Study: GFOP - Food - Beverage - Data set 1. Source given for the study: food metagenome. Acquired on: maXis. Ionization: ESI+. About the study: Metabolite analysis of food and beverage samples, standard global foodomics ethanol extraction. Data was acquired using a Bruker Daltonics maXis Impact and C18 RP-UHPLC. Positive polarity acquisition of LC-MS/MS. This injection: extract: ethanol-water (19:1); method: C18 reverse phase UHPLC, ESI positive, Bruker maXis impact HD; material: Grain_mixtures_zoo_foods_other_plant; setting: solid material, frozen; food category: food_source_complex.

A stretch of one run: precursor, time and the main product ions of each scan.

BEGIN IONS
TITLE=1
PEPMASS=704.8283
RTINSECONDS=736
679.4518 48
621.3950 46
563.3640 85
496.3255 100
467.3099 98
447.2925 50
438.2903 49
186.1272 45
117.0913 43
115.0723 51
END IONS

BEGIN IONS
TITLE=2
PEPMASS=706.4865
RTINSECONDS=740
706.4835 100
679.4553 4
525.3431 4
496.3278 3
467.3054 4
447.2904 4
438.2846 5
409.2753 4
389.2451 4
380.2440 3
END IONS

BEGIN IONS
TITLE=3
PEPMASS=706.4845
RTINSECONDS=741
706.4834 100
679.4613 6
621.4186 4
525.3531 4
496.8358 4
496.3290 5
467.3126 3
438.2843 6
409.2608 4
117.0896 4
END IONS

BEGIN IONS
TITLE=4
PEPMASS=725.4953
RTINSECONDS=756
725.4964 100
686.4312 6
685.4365 24
525.8485 6
438.2922 9
351.7368 6
215.1527 8
END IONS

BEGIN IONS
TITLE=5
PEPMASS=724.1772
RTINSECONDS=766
722.5161 41
685.4374 100
563.3760 71
496.3261 70
467.3175 49
447.2948 54
409.2702 42
389.2536 52
371.2330 39
117.0909 46
END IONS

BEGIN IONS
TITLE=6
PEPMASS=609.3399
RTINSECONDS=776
609.3381 100
607.3273 5
END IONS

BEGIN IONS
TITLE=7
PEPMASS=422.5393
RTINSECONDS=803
415.9718 14
375.2238 32
357.2080 16
331.2112 14
248.9065 14
167.0232 50
149.0118 100
131.0027 53
END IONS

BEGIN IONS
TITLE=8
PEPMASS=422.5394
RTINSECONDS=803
393.9662 20
375.2200 28
355.1865 16
337.1794 20
264.9088 19
252.9154 17
167.0249 60
149.0112 76
131.0011 100
98.9771 18
END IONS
